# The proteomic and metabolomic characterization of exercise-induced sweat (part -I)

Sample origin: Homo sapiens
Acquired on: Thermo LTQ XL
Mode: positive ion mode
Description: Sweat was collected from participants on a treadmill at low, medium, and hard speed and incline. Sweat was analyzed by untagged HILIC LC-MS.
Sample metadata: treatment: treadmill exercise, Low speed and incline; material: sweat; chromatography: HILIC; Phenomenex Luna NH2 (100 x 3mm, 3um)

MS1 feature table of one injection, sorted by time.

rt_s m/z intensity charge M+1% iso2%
2 186.871 1.2e5 - - -
5 87.092 1.0e5 - - -
7 74.060 1.2e5 - - -
9 90.055 9.4e4 - - -
11 116.070 9.7e4 - - -
13 116.070 9.9e4 - - -
14 90.055 9.2e4 - - -
17 87.091 1.0e5 - - -
17 90.055 9.1e4 - - -
19 74.060 1.1e5 - - -
22 72.080 1.1e5 - - -
25 116.070 9.8e4 - - -
27 124.087 1.2e5 - - -
32 124.086 1.1e5 - - -
37 116.070 1.1e5 - - -
41 118.086 1.2e5 - - -
44 292.145 1.2e5 - - -
47 177.006 9.3e4 - - -
47 87.091 1.1e5 - - -
48 81.988 1.1e5 - - -
51 90.055 9.6e4 - - -
51 277.112 8.3e4 - - -
52 74.060 8.4e4 - - -
53 106.046 1.2e5 - - -
57 90.055 9.3e4 - - -
61 74.060 1.1e5 - - -
61 87.092 9.8e4 - - -
62 73.076 8.8e4 - - -
64 74.060 1.1e5 - - -
65 365.278 1.2e5 - - -
65 236.122 1.1e5 - - -
76 90.055 1.1e5 - - -
77 79.990 8.4e4 - - -
80 74.060 9.4e4 - - -
80 283.050 8.7e4 - - -
83 116.070 1.1e5 - - -
85 172.094 1.2e5 - - -
86 124.086 9.3e4 - - -
88 275.111 1.2e5 - - -
93 134.117 1.1e5 - - -
94 116.070 1.2e5 - - -
97 124.087 9.9e4 - - -
99 90.055 1.0e5 - - -
100 83.060 8.9e4 - - -
100 217.103 1.2e5 - - -
105 239.148 1.0e5 - - -
106 124.087 1.1e5 - - -
106 75.100 9.9e4 - - -
108 277.103 8.3e4 - - -
109 150.112 1.0e5 - - -
111 277.106 1.1e5 - - -
112 124.087 1.2e5 - - -
114 90.055 9.0e4 - - -
117 86.096 8.7e4 - - -
120 73.076 9.4e4 - - -
120 75.100 9.6e4 - - -
121 116.070 1.0e5 - - -
121 124.086 1.1e5 - - -
126 74.060 1.2e5 - - -
126 116.070 1.0e5 - - -
128 217.104 1.1e5 - - -
129 124.087 9.2e4 - - -
129 116.070 8.8e4 - - -
129 74.060 1.0e5 - - -
130 87.092 1.1e5 - - -
132 74.060 1.1e5 - - -
135 90.055 8.9e4 - - -
136 195.123 1.2e5 - - -
138 87.091 1.2e5 - - -
139 217.103 1.2e5 - - -
140 124.087 1.2e5 - - -
144 124.086 1.1e5 - - -
146 116.070 1.1e5 - - -
148 217.105 9.8e4 - - -
152 217.104 1.2e5 - - -
153 90.055 7.8e4 - - -
154 87.091 1.0e5 - - -
155 74.060 1.2e5 - - -
159 61.039 9.8e4 - - -
160 124.087 1.1e5 - - -
160 116.070 1.1e5 - - -
161 195.122 1.1e5 - - -
162 409.157 1.2e5 - - -
164 74.060 9.5e4 - - -
165 124.086 1.1e5 - - -
167 195.123 1.0e5 - - -
175 74.060 9.8e4 - - -
177 186.123 1.1e5 - - -
177 195.123 1.1e5 - - -
179 116.070 1.2e5 - - -
179 90.055 1.1e5 - - -
180 90.091 9.9e4 - - -
180 116.070 1.2e5 - - -
182 74.060 9.8e4 - - -
185 90.054 1.2e5 - - -
187 74.060 1.0e5 - - -
189 90.091 8.2e4 - - -
190 217.105 9.4e4 - - -
190 195.123 1.2e5 - - -
191 90.055 8.3e4 - - -
191 124.087 1.1e5 - - -
191 409.154 9.0e4 - - -
192 61.039 8.9e4 - - -
193 217.104 8.6e4 - - -
196 124.087 1.1e5 - - -
198 90.091 1.1e5 - - -
198 124.086 9.9e4 - - -
201 92.110 9.9e4 - - -
201 427.159 1.1e5 - - -
201 195.122 9.6e4 - - -
203 74.060 9.7e4 - - -
203 186.888 1.2e5 - - -
205 73.076 6.7e4 - - -
206 125.938 1.2e5 - - -
206 124.086 9.3e4 - - -
207 90.055 8.3e4 - - -
208 74.060 9.6e4 - - -
210 139.050 1.0e5 - - -
211 124.087 1.1e5 - - -
211 61.039 1.0e5 - - -
213 90.091 8.4e4 - - -
216 74.060 1.1e5 - - -
220 87.092 8.9e4 - - -
220 139.050 1.1e5 - - -
224 61.039 9.3e4 - - -
229 74.060 8.5e4 - - -
237 86.097 1.1e5 - - -
238 74.060 1.0e5 - - -
240 90.055 8.7e4 - - -
244 124.087 8.9e4 - - -
245 76.075 9.0e4 - - -
246 90.091 1.2e5 - - -
250 72.081 1.1e5 - - -
254 80.987 8.7e4 - - -
254 90.091 1.1e5 - - -
255 86.096 1.2e5 - - -
255 90.055 9.3e4 - - -
255 165.055 7.9e4 - - -
257 72.081 1.2e5 - - -
257 124.086 1.1e5 - - -
259 233.078 1.2e5 - - -
263 90.091 8.3e4 - - -
263 74.060 9.2e4 - - -
264 124.087 1.1e5 - - -
264 73.076 1.1e5 - - -
264 277.105 1.1e5 - - -
265 186.848 1.0e5 - - -
266 72.080 1.0e5 - - -
268 74.060 1.2e5 - - -
268 124.087 1.1e5 - - -
269 186.889 1.2e5 - - -
270 87.092 8.5e4 - - -
271 90.055 8.7e4 - - -
271 74.060 1.1e5 - - -
271 72.080 1.1e5 - - -
272 86.096 1.1e5 - - -
273 122.924 1.1e5 - - -
275 90.055 8.6e4 - - -
275 87.092 8.6e4 - - -
278 124.087 1.2e5 - - -
278 74.060 1.2e5 - - -
280 124.087 9.5e4 - - -
285 199.990 1.2e5 - - -
291 64.024 1.1e5 - - -
291 62.060 1.1e5 - - -
293 74.060 1.2e5 - - -
294 174.938 8.8e4 - - -
294 62.060 1.1e5 - - -
296 174.937 9.1e4 - - -
297 124.086 7.7e4 - - -
300 87.092 1.0e5 - - -
300 150.112 8.6e4 - - -
301 242.925 1.1e5 - - -
302 186.888 1.2e5 - - -
302 74.060 1.1e5 - - -
303 106.046 1.2e5 - - -
303 294.938 1.1e5 - - -
306 124.100 1.1e5 - - -
307 90.091 1.2e5 - - -
307 106.045 9.7e4 - - -
310 86.096 1.1e5 - - -
311 124.100 1.2e5 - - -
312 124.087 8.6e4 - - -
313 186.872 1.2e5 - - -
314 186.890 1.2e5 - - -
315 90.091 1.0e5 - - -
316 72.081 9.5e4 - - -
317 73.076 9.4e4 - - -
320 72.081 1.0e5 - - -
320 122.084 9.8e4 - - -
322 124.087 9.4e4 - - -
325 90.091 1.1e5 - - -
328 124.100 1.0e5 - - -
331 90.091 1.2e5 - - -
333 195.123 1.1e5 - - -
334 124.087 1.1e5 - - -
336 72.080 1.1e5 - - -
336 195.123 1.2e5 - - -
337 124.100 9.4e4 - - -
340 195.122 1.2e5 - - -
